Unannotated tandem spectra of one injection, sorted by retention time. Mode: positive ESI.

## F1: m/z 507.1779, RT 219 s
strong (>30%): 90.080 165.120 187.147 215.099 255.074 257.224 264.131 269.155 389.177 409.264 434.270 446.265 449.251 461.264 465.264 466.269 466.326 467.329 468.270 470.251 475.744 489.290

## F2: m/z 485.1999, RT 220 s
strong (>30%): 149.058 195.061 257.228 273.219 274.227 275.233 423.289 439.280 444.357 469.256 470.325 483.269
medium (5-30%): 109.099 151.069 165.053 203.103 258.227 271.207 424.289 449.267 467.241 471.273

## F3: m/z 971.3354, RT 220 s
strong (>30%): 409.269 497.249
medium (5-30%): 156.113 162.026 173.141 214.059 223.019 381.214 409.323 410.275 411.282 453.261 454.269 457.271 458.270 467.284 475.272 491.307 498.258 499.256 512.272 922.791

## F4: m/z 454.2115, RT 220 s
strong (>30%): 109.103 119.083 121.103 124.082 149.130 173.097 176.106 180.062 181.066 182.080 187.111 215.175 221.041 251.106 257.228 273.223 394.274 404.257 419.220 437.232 439.247 451.204

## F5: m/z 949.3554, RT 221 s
strong (>30%): 475.268 476.270
medium (5-30%): 148.121 186.086 205.155 269.231 276.237 315.085 349.160 351.286 385.275 411.142 421.254 436.255 439.246 457.261 458.259 466.227 477.220 497.247 519.228 636.292

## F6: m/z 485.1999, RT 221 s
strong (>30%): 149.058 161.054 257.225 273.222 275.237 423.289 441.253 467.278 468.285 482.259 483.273
medium (5-30%): 145.102 151.036 195.063 197.074 211.057 255.214 258.228 424.289 440.282 442.209 483.311

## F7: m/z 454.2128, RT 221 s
strong (>30%): 76.964 107.085 145.098 146.103 148.082 157.100 177.091 180.065 181.069 189.130 196.122 227.180 231.099 272.222 273.223 300.149 350.153 394.275 404.253 411.207 413.263 437.229

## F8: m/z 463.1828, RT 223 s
strong (>30%): 201.161 445.259
medium (5-30%): 109.028 109.101 121.099 125.023 133.103 145.103 149.096 163.073 189.129 273.218 275.241 305.153 383.255 385.229 401.270 403.238 419.282 427.244 446.263 447.255

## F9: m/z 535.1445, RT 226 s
strong (>30%): 495.268 496.268 533.327
medium (5-30%): 149.130 217.015 237.169 273.217 297.058 342.127 382.182 470.243 475.200 491.247 493.275 494.215 497.251 501.234 503.295 515.297 519.302 532.381 533.384

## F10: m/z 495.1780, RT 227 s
strong (>30%): 153.055 177.131 214.178 222.163 255.210 259.197 273.218 297.102 361.137 409.272 419.224 438.229 443.227 447.208 453.214 455.279 475.285 476.218 477.237 479.246 485.085 493.219

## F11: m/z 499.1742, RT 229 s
strong (>30%): 209.004 273.220 365.170 465.257 483.234 484.238 497.252
medium (5-30%): 177.054 223.017 255.209 339.150 345.141 366.183 373.164 409.268 437.240 437.270 438.237 455.269 456.280 461.263 485.283

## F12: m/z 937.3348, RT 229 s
strong (>30%): 437.192 438.195
medium (5-30%): 439.199
weak (<5%): 154.057 189.163 217.118 311.124 413.223 417.286 441.277 444.254 457.253 477.276 478.296 481.235 493.210 497.251 521.279 524.304 829.336 933.392 935.523

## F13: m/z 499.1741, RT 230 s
strong (>30%): 273.218 483.232 484.233 497.253
medium (5-30%): 151.078 165.021 177.098 183.107 225.083 228.089 261.140 274.219 356.194 409.279 437.230 438.262 443.244 455.274 457.285 465.254 475.246 485.248

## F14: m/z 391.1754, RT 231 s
strong (>30%): 187.146 257.221 275.235 331.229 337.217 353.207 355.222 356.224 373.234 374.239
medium (5-30%): 109.100 121.101 135.114 147.115 189.164 267.211 276.242 279.159 309.168 309.214 313.212 329.248

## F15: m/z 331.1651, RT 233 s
strong (>30%): 91.051 95.086 133.099 147.077 147.118 149.131 157.101 159.124 161.092 171.115 195.121 201.127 205.152 211.039 220.012 241.102 270.159 280.115 286.232 305.154 315.221 318.119

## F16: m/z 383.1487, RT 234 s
strong (>30%): 118.947 123.082 147.125 159.116 160.911 175.069 203.104 242.104 246.123 259.178 303.190 307.122 309.193 321.021 341.124 342.209 363.223 364.160 364.266 367.158 367.242 381.210

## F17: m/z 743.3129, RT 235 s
strong (>30%): 383.219 384.222 401.228
medium (5-30%): 378.264 402.230 413.263
weak (<5%): 107.967 161.135 230.165 279.160 300.139 303.208 363.249 379.272 381.133 384.283 385.219 403.234 424.286 472.162 563.330 611.852

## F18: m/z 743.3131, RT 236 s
strong (>30%): 383.218 401.228
medium (5-30%): 384.222 385.224 387.251 402.230
weak (<5%): 275.115 361.233 362.247 386.227 403.236 563.328

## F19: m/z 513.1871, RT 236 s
strong (>30%): 511.264
medium (5-30%): 233.047 237.037 239.050 273.222 297.137 309.172 311.162 352.256 365.165 411.207 423.259 437.264 441.277 455.191 467.280 469.281 480.245 480.302 481.256 496.276 499.311

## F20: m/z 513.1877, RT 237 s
strong (>30%): 469.286 511.266
medium (5-30%): 277.139 297.113 331.217 336.162 365.177 437.266 439.278 455.286 465.223 467.274 468.273 470.287 479.277 480.248 481.256 493.246 495.264 497.262 499.297 510.239

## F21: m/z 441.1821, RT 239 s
strong (>30%): 121.064 137.092 149.059 149.131 151.075 153.055 163.148 167.069 175.144 191.068 197.091 215.106 242.200 257.228 273.221 379.273 423.248 425.302 439.247
medium (5-30%): 115.039 191.176 426.311

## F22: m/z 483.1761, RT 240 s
strong (>30%): 437.265 481.256
medium (5-30%): 438.270 468.309
weak (<5%): 123.044 140.069 163.037 168.098 182.082 240.182 255.209 257.183 272.994 275.232 293.151 437.325 438.325 439.270 442.330 443.340 469.305 480.279

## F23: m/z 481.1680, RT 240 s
strong (>30%): 437.263
medium (5-30%): 123.046 145.097 207.023 276.239 438.268 439.268 442.272 460.274 463.243 464.249 478.293 479.238 479.276
weak (<5%): 190.161 205.047 372.185 443.266 449.217 461.278 462.281 467.278

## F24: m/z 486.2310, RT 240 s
strong (>30%): 442.332 468.309
medium (5-30%): 121.104 133.102 140.069 149.023 168.104 194.084 213.155 273.219 349.173 393.245 423.247 424.325 435.251 439.271 443.337 450.303 451.306 469.312 483.261 484.266

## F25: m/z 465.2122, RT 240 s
strong (>30%): 126.102 147.113 149.028 152.028 187.146 191.183 192.155 194.052 209.047 213.163 227.066 252.182 273.001 273.227 274.143 413.258 425.241 427.243 444.266 446.250 463.235 465.205

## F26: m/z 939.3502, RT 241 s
strong (>30%): 437.265 481.255 482.259
medium (5-30%): 438.269 483.262
weak (<5%): 275.236 439.272 441.274 459.276 460.271 463.237 477.282 478.283 479.265 484.275 503.265

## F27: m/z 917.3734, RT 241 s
strong (>30%): 441.263 459.274 460.278
medium (5-30%): 167.029 175.148 187.147 273.220 274.227 275.237 319.165 377.242 379.260 380.265 395.254 397.275 405.237 423.250 424.256 442.265 443.271
weak (<5%): 163.152 457.297

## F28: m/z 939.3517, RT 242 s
strong (>30%): 481.256 482.258
medium (5-30%): 437.265 438.269 483.259
weak (<5%): 419.252 439.264 463.241

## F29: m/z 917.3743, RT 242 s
strong (>30%): 441.263 459.273
medium (5-30%): 217.082 273.219 377.246 379.259 380.266 395.255 397.271 405.241 423.250 424.252 442.265 443.270 460.275
weak (<5%): 201.163 219.171 255.209 287.234 297.145 461.278 481.259

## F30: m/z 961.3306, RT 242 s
strong (>30%): 503.235 507.270 508.299
medium (5-30%): 284.166 297.216 437.266 459.250 460.245 461.253 464.311 477.265 478.260 481.257 482.265 483.271 493.218 499.263 500.260 504.240 506.244 509.299 513.286

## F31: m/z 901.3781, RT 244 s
strong (>30%): 167.033 443.275 444.284
medium (5-30%): 263.143 277.142 377.273 378.151 379.183 387.236 416.205 425.271 426.267 441.262 443.379 445.258 447.281 458.270 459.254 465.272 477.258 513.728 552.348

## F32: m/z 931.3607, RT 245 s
strong (>30%): 477.259 478.263
medium (5-30%): 217.188 297.210 407.254 412.305 441.271 443.280 444.280 459.267 463.246 465.267 473.287 474.298 479.276 481.253 490.324 491.303 492.297 494.288 495.245 495.276

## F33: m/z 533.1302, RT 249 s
strong (>30%): 240.986 242.985 427.234 493.292 503.259 514.244 515.245
medium (5-30%): 109.097 161.130 165.054 179.032 259.029 260.038 409.252 429.231 457.254 471.229 489.246 491.238 494.291 495.270 513.242

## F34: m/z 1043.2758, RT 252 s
strong (>30%): 533.226 534.229 535.229
medium (5-30%): 242.987 427.234 436.708 471.213 473.239 489.253 495.303 497.252 499.298 512.254 515.227 525.304 536.217
weak (<5%): 259.002 314.139 501.303 537.261 551.228 569.307

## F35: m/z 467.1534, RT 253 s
strong (>30%): 121.101 149.094 151.073 168.048 194.108 197.080 199.091 205.158 226.153 303.253 341.146 393.227 423.250 427.254 429.258 435.230 435.990 439.246 447.258 451.209 453.315 465.252

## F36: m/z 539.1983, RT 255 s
strong (>30%): 234.073 273.218 372.781 393.244 449.272 453.266 458.304 473.235 479.241 481.303 495.296 495.772 496.341 497.252 499.567 501.285 502.313 513.287 519.219 521.247 523.269 537.314

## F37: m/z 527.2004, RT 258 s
strong (>30%): 273.220 437.265 493.250 525.278
medium (5-30%): 151.036 163.111 165.051 173.131 195.135 196.058 201.164 267.198 327.240 384.691 467.242 476.252 477.256 481.285 485.272 507.273 511.254 524.274

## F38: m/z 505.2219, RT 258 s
strong (>30%): 257.223 441.262 459.269 487.305
medium (5-30%): 125.034 133.098 149.018 167.035 173.132 201.160 213.075 255.218 273.220 379.257 395.260 397.227 442.264 460.278 465.286 467.238 488.306 503.247

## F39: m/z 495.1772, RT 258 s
strong (>30%): 191.109 215.185 222.116 239.230 247.080 252.131 273.216 317.207 349.219 355.224 409.200 439.256 439.302 451.285 453.261 457.291 464.257 476.268 477.251 479.265 481.288 493.302

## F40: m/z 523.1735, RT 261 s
strong (>30%): 123.046 144.095 149.132 152.090 161.133 173.865 182.058 188.991 251.053 401.472 403.280 459.271 465.293 466.297 479.235 481.260 482.265 483.305 499.258 507.124 521.269 521.333

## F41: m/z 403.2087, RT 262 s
strong (>30%): 91.055 104.056 119.084 121.104 123.110 135.115 149.095 161.131 162.132 185.126 186.102 194.124 244.189 253.203 257.225 268.215 341.237 344.070 349.167 385.274 401.312
medium (5-30%): 222.911

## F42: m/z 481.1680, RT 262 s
strong (>30%): 149.056 151.107 153.052 158.104 167.066 177.136 178.137 226.170 259.101 267.138 273.223 295.137 397.055 416.262 436.242 443.226 462.298 464.210 467.279 478.231 479.225 479.276

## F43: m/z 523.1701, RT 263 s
strong (>30%): 481.254 481.295 483.306 521.249
medium (5-30%): 125.025 135.122 165.056 199.115 231.834 232.116 251.054 359.225 423.261 441.270 444.238 465.293 481.355 482.256 482.299 486.264 507.276 520.346

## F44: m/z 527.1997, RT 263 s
strong (>30%): 481.290 525.279
medium (5-30%): 273.216 437.266 482.294 483.301 484.305 486.257 507.268 524.268 524.320
weak (<5%): 161.025 251.052 252.055 275.235 409.208 421.233 465.297 479.232 483.218 498.262 501.307

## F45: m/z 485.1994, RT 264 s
strong (>30%): 467.280 483.269
medium (5-30%): 109.128 137.028 147.115 149.131 181.051 183.031 191.032 192.043 193.049 213.032 257.224 273.225 275.232 439.287 465.260 468.281 469.299 470.287 471.270 482.288

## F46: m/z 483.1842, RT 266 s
strong (>30%): 181.052 187.145 191.033 209.046 219.070 257.224 273.224 275.237 465.261 466.257 481.256
medium (5-30%): 147.123 165.055 173.132 182.053 188.155 201.166 210.046 277.106 428.249 441.265 467.261

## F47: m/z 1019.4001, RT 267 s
strong (>30%): 521.287
medium (5-30%): 247.055 297.216 522.289 523.293 539.298
weak (<5%): 298.215 316.230 494.285 505.246 518.214 523.241 524.280 525.316 540.301 560.270

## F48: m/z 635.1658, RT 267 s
strong (>30%): 603.256 604.265
medium (5-30%): 153.053 163.150 286.048 286.088 296.109 328.022 329.025 330.029 343.170 378.129 409.148 502.181 521.288 527.197 547.719 602.341 605.257 605.393 606.274 616.330

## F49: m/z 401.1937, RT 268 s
strong (>30%): 107.088 111.042 119.092 125.097 137.135 145.103 146.076 147.114 149.097 159.086 163.108 175.149 181.091 215.179 229.121 257.225 273.219 363.237 383.248 383.284 383.294 384.259

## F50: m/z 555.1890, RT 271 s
strong (>30%): 237.039 281.058 511.262 512.273 540.259 553.259 553.290
medium (5-30%): 109.099 149.140 175.161 193.016 297.216 311.030 469.330 478.231 490.228 493.277 497.288 511.216 516.262 534.302 551.844

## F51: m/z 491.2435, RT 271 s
strong (>30%): 471.273 472.272 489.287
medium (5-30%): 133.100 137.024 155.030 169.045 187.146 197.044 215.055 227.104 243.173 257.228 258.229 275.235 309.218 337.209 355.225 429.259 473.282 473.319 474.320

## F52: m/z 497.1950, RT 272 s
strong (>30%): 435.252 453.295
medium (5-30%): 177.125 195.098 341.168 355.232 364.168 394.248 417.242 423.282 437.220 437.273 439.274 454.297 455.240 477.258 479.266 480.277 481.292 483.243 494.299 495.265

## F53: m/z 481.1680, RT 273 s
strong (>30%): 109.068 119.085 139.076 149.057 165.052 203.074 205.049 211.097 257.222 435.255 437.227 439.287 461.289 465.217 479.258
medium (5-30%): 78.086 123.051 179.141 275.162 275.236 397.301 479.309

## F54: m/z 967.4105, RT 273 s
strong (>30%): 469.291 470.293
medium (5-30%): 230.231 297.106 437.232 467.274 468.287 475.224 481.253 482.249 482.288 483.269 489.280 490.297 495.313 497.285 498.281 511.260 511.314 512.268 521.281 522.285

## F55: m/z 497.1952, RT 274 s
strong (>30%): 417.242 435.252 453.295 454.299 455.298 479.274 481.294 495.271
medium (5-30%): 105.071 135.115 143.081 175.105 175.147 257.221 260.153 274.229 277.176 301.063 321.210 379.197 418.231 436.267

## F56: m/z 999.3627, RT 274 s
strong (>30%): 511.265 512.266
medium (5-30%): 467.275 468.277 499.297 513.277
weak (<5%): 195.098 237.032 423.247 466.289 469.279 490.283 491.299 497.282 500.296 501.295 509.285 514.287 521.285 527.293 528.293

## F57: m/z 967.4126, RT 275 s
strong (>30%): 469.290 481.253 489.287 511.262
medium (5-30%): 453.289 457.293 465.258 466.265 467.265 468.285 470.291 471.272 479.272 483.270 484.271 485.312 497.281 512.267 513.322 521.286 522.283 529.323

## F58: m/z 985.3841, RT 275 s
strong (>30%): 511.265
medium (5-30%): 423.250 467.274 468.275 469.284 481.283 483.270 483.305 497.286 498.285 499.296 512.266 513.284 521.277 537.265
weak (<5%): 441.258 453.297 482.291 489.218 493.286 494.301 498.243

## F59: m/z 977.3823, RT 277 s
strong (>30%): 489.281 490.287
medium (5-30%): 257.225 275.232 337.218 411.247 453.265 471.273 472.275 481.295 489.345 491.289 511.263
weak (<5%): 143.035 177.168 205.155 215.056 269.227 355.222 447.272 519.222 521.269

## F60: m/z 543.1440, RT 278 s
strong (>30%): 463.279 464.284
medium (5-30%): 135.051 149.021 151.082 153.058 238.087 239.101 242.120 268.066 272.012 281.082 372.120 447.275 455.289 465.292 481.288 510.001 513.282 525.283 536.238 541.287

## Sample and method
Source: Cyanobacteria
MS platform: maXis
Preparation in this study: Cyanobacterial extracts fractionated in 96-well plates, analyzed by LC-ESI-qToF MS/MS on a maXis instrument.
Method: LC-ESI-qToF MS/MS, maXis
Title: Cyanobacteria
